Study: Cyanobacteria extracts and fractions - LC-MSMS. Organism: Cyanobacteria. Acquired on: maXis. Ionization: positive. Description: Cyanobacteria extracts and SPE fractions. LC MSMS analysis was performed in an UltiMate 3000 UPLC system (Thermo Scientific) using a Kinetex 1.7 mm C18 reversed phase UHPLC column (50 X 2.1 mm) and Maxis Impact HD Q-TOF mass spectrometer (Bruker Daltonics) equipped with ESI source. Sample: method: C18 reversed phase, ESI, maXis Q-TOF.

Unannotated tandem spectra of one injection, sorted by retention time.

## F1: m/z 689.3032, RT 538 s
strong (>30%): 135.057 211.096 229.107 311.117 549.351 609.377 689.301
medium (5-30%): 97.037 105.042 107.060 109.039 117.044 119.022 121.039 133.040 137.035 147.023 153.069 155.064 173.076 178.060 183.098 193.081 196.071 216.992 239.222 271.120 293.107 309.038 353.129 371.140 550.359 606.419 631.281 686.408 687.517

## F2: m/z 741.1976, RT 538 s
strong (>30%): 149.023 239.081 281.038 299.051 359.019
medium (5-30%): 73.016 147.043 150.025 167.035 207.014 221.067 225.026 262.240 282.040 283.038 284.999 300.052 301.050 326.957 341.010 342.011 343.001 344.965 355.061 357.060 360.022 361.019 362.024 380.312 415.031 416.031 417.030 429.084 503.103 738.619 739.564

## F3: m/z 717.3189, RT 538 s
strong (>30%): 715.318 717.318
medium (5-30%): 95.021 109.039 119.024 121.038 123.054 131.025 133.042 135.057 137.037 153.070 155.064 169.080 173.077 201.108 211.097 216.989 229.106 233.009 265.239 271.120 293.105 309.038 311.114 353.128 371.138 435.056 575.370 576.376 635.392 636.394 655.305 656.301 657.293 714.511

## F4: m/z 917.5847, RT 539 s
strong (>30%): 551.264 552.269 621.271 639.281 917.585
medium (5-30%): 553.271 607.252 622.274 623.256 638.276 640.286 641.286 830.574 899.573 900.576
weak (<5%): 831.577

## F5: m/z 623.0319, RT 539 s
strong (>30%): 477.985 540.004 623.032
medium (5-30%): 289.932 331.944 351.952 393.964 413.971 415.967 455.984 457.978 475.990 541.007 558.014
weak (<5%): 269.926 353.948

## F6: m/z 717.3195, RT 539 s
strong (>30%): 135.058 211.095 229.107 715.320 717.318
medium (5-30%): 107.059 109.038 117.045 121.040 123.056 131.025 153.069 155.064 164.061 172.066 173.075 183.098 201.110 212.099 214.989 216.988 265.241 271.121 293.103 309.037 311.038 311.115 353.128 371.138 575.370 576.370 635.394 636.398 655.296 657.295 714.495

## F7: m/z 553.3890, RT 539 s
strong (>30%): 313.171 550.533 550.625 551.259 551.538 551.636 553.390
medium (5-30%): 81.042 97.072 109.078 126.920 142.916 159.096 173.111 185.073 187.128 207.010 217.149 223.050 231.157 263.196 263.246 270.261 282.266 299.054 303.011 314.173 355.059 357.058 550.252 550.395 551.366 551.425

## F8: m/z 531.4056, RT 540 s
strong (>30%): 104.973 105.045 123.055 435.250 447.217 461.227 507.279 508.280 528.453 528.543 529.458
medium (5-30%): 191.081 209.098 231.124 285.128 294.299 434.257 503.240 515.240 520.245 529.383 529.524

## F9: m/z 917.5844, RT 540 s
strong (>30%): 551.264 552.268 621.271 639.282 917.585
medium (5-30%): 553.271 579.260 589.244 607.258 622.274 623.259 638.273 640.284 641.287 830.575 831.577 899.574 900.578

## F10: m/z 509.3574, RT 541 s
strong (>30%): 123.056 149.038 509.357
medium (5-30%): 91.026 105.044 107.022 109.039 119.059 121.040 129.045 133.041 137.073 145.078 150.043 157.080 159.060 165.070 166.076 231.122
weak (<5%): 79.023 93.041 95.057 107.059 117.045 131.060 135.054 143.061 144.070 145.044 147.059 159.096 161.111 171.098 175.093 213.113 507.475

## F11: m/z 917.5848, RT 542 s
strong (>30%): 551.264 552.269 621.271 639.282 917.584
medium (5-30%): 553.273 589.245 607.255 622.272 623.258 638.275 640.286 641.288 830.574 831.578 899.577 900.579
weak (<5%): 579.258

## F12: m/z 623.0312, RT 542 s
strong (>30%): 540.004 623.031
medium (5-30%): 289.933 331.945 351.951 393.962 413.970 415.967 455.984 475.988 477.985 541.004 558.015
weak (<5%): 329.947 457.979

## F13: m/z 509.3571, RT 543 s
strong (>30%): 121.040 123.056 165.069 509.351
medium (5-30%): 79.025 91.027 105.043 107.024 109.075 111.022 117.042 119.061 122.045 124.061 129.043 131.029 135.052 137.073 145.076 149.037 166.075 175.090 213.111 231.124 253.108 339.195 341.198 438.407 442.442 448.283 506.477

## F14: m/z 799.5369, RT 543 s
strong (>30%): 799.537
medium (5-30%): 497.307 498.309 543.289
weak (<5%): 203.035 239.220 243.072 313.264 474.159 544.298 717.488 718.503 796.208 797.209

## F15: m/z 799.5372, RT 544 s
strong (>30%): 799.537
medium (5-30%): 497.306 498.310 543.291 717.493 796.202 797.205
weak (<5%): 104.081 142.918 243.067 313.263 475.331 524.201 535.375 544.288 718.496 719.507 797.517 797.660

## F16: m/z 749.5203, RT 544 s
strong (>30%): 749.521
medium (5-30%): 497.307
weak (<5%): 123.094 142.912 164.901 184.052 199.095 239.227 243.066 309.236 313.259 341.260 392.293 399.300 475.324 493.269 494.280 495.285 498.312 499.307 535.263 558.008 579.388 628.393 629.409 644.383 666.502 670.575 746.487 746.540 746.593 746.823 747.406 747.471 747.518 747.590

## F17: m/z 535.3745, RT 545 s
strong (>30%): 121.041 123.056 165.070 532.490 535.376
medium (5-30%): 91.027 95.058 105.044 107.023 117.045 119.061 129.046 135.057 135.093 137.073 142.916 143.062 144.067 147.058 149.037 159.092 231.119 282.264 284.996 299.293 355.063 434.239 435.246 447.215 468.448 506.225 507.275 508.280 532.391 533.411 533.483

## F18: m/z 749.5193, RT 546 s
strong (>30%): 749.519
medium (5-30%): 142.915 493.272 497.302 498.310 747.578
weak (<5%): 132.081 147.099 230.100 309.240 313.264 351.202 380.313 485.423 578.387 583.441 603.741 628.404 629.410 630.397 645.402 671.386 682.424 745.645 746.572 746.649 746.784 747.514

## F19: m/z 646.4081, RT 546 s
strong (>30%): 646.409
medium (5-30%): 262.239 264.255 577.383 644.497
weak (<5%): 105.043 135.060 142.916 145.079 163.886 237.227 249.102 250.243 263.240 275.242 278.250 280.247 290.272 342.299 343.295 392.232 406.193 407.210 420.210 477.295 576.435 578.392 585.434 605.198 630.615 643.420 643.457 643.506 643.589 643.641 644.595

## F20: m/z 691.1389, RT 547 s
strong (>30%): 691.139
medium (5-30%): 223.048 299.050 357.060
weak (<5%): 73.016 207.018 224.046 225.036 226.034 268.982 281.038 282.039 283.038 284.997 286.000 286.994 297.072 300.053 301.051 302.056 355.061 356.062 358.059 361.022 371.094 373.089 429.083 430.082 431.087 432.080 569.457 687.560 688.523 689.498

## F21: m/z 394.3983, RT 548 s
strong (>30%): 394.396
medium (5-30%): 95.059 130.136 133.079 142.106 156.119 173.110 225.149 239.166 391.204
weak (<5%): 135.095 159.095 203.100

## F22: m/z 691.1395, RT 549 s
strong (>30%): 691.139
medium (5-30%): 223.047 357.059
weak (<5%): 149.025 224.050 225.041 226.036 227.026 268.983 281.041 282.039 283.040 284.999 286.993 297.071 299.051 300.050 301.047 302.050 355.061 356.061 358.056 359.018 359.056 360.021 361.018 372.094 373.089 429.081 430.080 431.085 432.083 687.565 688.559 689.482 689.521

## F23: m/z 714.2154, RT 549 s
strong (>30%): 223.048 237.065 285.001 355.060 356.061 359.020 671.391
medium (5-30%): 225.023 238.066 239.074 266.986 281.040 297.074 299.051 300.052 341.012 342.006 357.061 360.022 371.089 372.092 373.085 429.084 430.085 438.257 577.394 578.387 646.412 650.442 672.396 711.168 711.457 711.509 711.602 712.524 712.623

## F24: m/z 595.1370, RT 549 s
strong (>30%): 310.300
medium (5-30%): 73.016 142.917 147.044 149.023 150.026 167.035 284.997 299.053 309.317 311.304 327.327 342.306 400.981 418.992 419.985 458.966 474.994 592.423 593.422 593.475 593.582
weak (<5%): 91.028 148.049 314.268 342.203 592.490 592.545

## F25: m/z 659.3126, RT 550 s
strong (>30%): 105.043 109.038 129.045 143.063 148.067 165.069 213.110 313.129 577.385 657.310 657.451 657.498 659.313
medium (5-30%): 103.027 115.029 123.054 133.041 142.056 145.042 147.059 149.038 157.082 167.064 169.081 170.088 180.076 185.077 185.112 195.100 214.116 231.123 295.121 355.065 399.242 578.392 656.496

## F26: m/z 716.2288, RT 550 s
strong (>30%): 237.064 284.997 299.051 355.061 356.062 359.021 429.083
medium (5-30%): 73.016 149.022 167.035 223.047 224.047 225.027 238.066 239.064 266.986 281.037 297.074 300.052 311.086 341.009 342.009 357.061 360.021 361.018 371.093 372.098 373.087 430.084 431.082 445.112 646.412 650.443
weak (<5%): 301.049 343.007 577.382

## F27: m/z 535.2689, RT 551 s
strong (>30%): 535.267
medium (5-30%): 282.269 435.252 507.274 532.483 533.485
weak (<5%): 142.916 163.053 212.993 238.198 253.143 266.984 280.249 283.272 285.810 299.052 299.298 355.061 371.099 420.230 421.230 433.203 447.216 448.216 461.227 468.457 506.224 507.219 508.283 533.241 533.392

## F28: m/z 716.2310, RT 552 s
strong (>30%): 237.063 284.999 299.050 355.061 359.020
medium (5-30%): 73.015 142.915 149.023 167.036 223.049 225.029 238.066 266.984 281.035 285.995 297.071 300.051 311.084 341.008 356.065 357.061 360.025 361.019 371.092 372.099 373.082 429.085 430.084 431.084 445.114 646.404 650.444 712.985 713.532 713.575 714.580

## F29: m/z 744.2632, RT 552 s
strong (>30%): 116.048 225.029 239.079 264.255 299.051 301.050 359.019 380.309 381.314 434.333 577.387 578.390 740.711 741.496 741.637 741.685 742.619
medium (5-30%): 129.078 131.061 149.023 149.109 265.246 281.043 343.001 351.203 433.336 438.368 458.375 579.399 609.386 612.493 660.421 664.043 741.439 742.470 742.714

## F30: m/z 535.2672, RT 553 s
strong (>30%): 535.271
medium (5-30%): 282.267 507.273 532.483
weak (<5%): 105.045 108.056 142.915 149.038 160.194 163.093 266.977 281.284 283.272 299.051 299.293 304.006 336.802 355.056 363.779 365.158 381.791 408.781 426.792 434.237 435.252 447.212 453.792 463.273 468.455 475.257 506.240 508.277 532.392 532.443 533.252 533.488

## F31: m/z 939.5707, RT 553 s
strong (>30%): 661.267 662.268 775.536 939.566
medium (5-30%): 109.071 117.045 158.942 553.209 567.232 573.247 574.254 585.240 605.243 611.211 617.279 629.238 630.244 631.239 643.252 644.262 711.494 776.547 865.486 871.502 935.635 936.512 936.662 936.717 937.607 937.746
weak (<5%): 321.232 519.291 535.283

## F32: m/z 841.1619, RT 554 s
strong (>30%): 775.539 841.159
medium (5-30%): 355.060 611.463 612.468 776.540 838.485 839.510 839.571
weak (<5%): 149.024 167.036 223.048 233.136 299.049 342.006 356.060 357.054 358.056 359.016 360.023 371.087 373.223 418.992 419.989 420.988 474.999 498.300 565.070 613.479 628.471 670.606 671.401 698.401 777.526 837.592 838.601

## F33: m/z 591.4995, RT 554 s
strong (>30%): 310.300
medium (5-30%): 95.057 105.044 142.917 163.127 261.207 309.315 311.304 313.263 327.327 342.305 588.548 589.425 589.551
weak (<5%): 243.193 314.268 328.340 335.246

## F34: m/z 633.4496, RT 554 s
strong (>30%): 329.197 633.450
medium (5-30%): 142.917 262.241 287.153 328.221 330.203 630.474 630.551 631.419 631.488 631.585
weak (<5%): 95.058 121.079 133.078 134.081 135.094 158.946 165.070 172.057 226.934 271.229 280.248 288.147 299.052 327.221 331.214 355.050 357.063 360.249 378.254 381.234 443.233 585.536 618.460 631.138

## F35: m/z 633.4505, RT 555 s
strong (>30%): 329.198 633.451
medium (5-30%): 262.238 330.205 378.262 630.482 631.487
weak (<5%): 105.043 107.064 125.070 158.942 236.122 246.108 250.236 263.238 278.268 279.277 280.250 287.153 300.057 310.297 325.206 327.220 327.329 328.227 335.177 341.733 355.280 357.057 521.358 585.527 600.466 630.427 630.558 630.930 631.430

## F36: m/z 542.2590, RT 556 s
strong (>30%): 447.212 462.236 535.270 539.538 540.547
medium (5-30%): 142.916 448.216 449.218 461.227 463.241 464.246 477.226 499.276 521.246 534.254 536.266
weak (<5%): 434.241 476.217 538.535 540.410

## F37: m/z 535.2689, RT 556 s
strong (>30%): 535.268
medium (5-30%): 282.267 435.251 447.211 468.449 507.271 532.488
weak (<5%): 116.027 142.916 207.008 225.027 263.242 264.261 281.279 299.053 299.290 355.062 408.786 448.211 462.240 476.346 506.224 508.277 509.285 532.388 533.253 533.329 533.450

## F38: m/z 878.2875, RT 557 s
strong (>30%): 359.048 433.071 467.098 541.119 542.119 543.117
medium (5-30%): 167.035 285.027 299.052 355.061 356.062 357.058 360.051 361.047 371.094 429.081 434.072 435.066 468.098 469.096 544.117 615.142 616.140 617.142
weak (<5%): 223.048 225.027 239.081 284.997 445.117

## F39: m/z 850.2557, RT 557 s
strong (>30%): 355.061 356.062 371.093
medium (5-30%): 223.048 225.028 266.986 281.039 284.997 297.071 299.051 300.051 341.009 357.060 359.020 360.021 361.018 372.094 373.088 429.083 430.083 431.082 445.115 446.115
weak (<5%): 149.023 167.035 224.048 239.080 415.031

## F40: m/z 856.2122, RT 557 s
strong (>30%): 856.211
medium (5-30%): 223.048 299.051 301.049 355.062 356.062 357.060 358.060 359.020 361.019 371.094 373.091
weak (<5%): 224.048 225.044 281.039 282.040 283.036 284.997 285.999 286.995 297.071 300.052 341.010 342.010 343.007 359.056 360.021 362.019 372.094 374.091 375.086 429.084 430.083 431.082 432.082 447.114
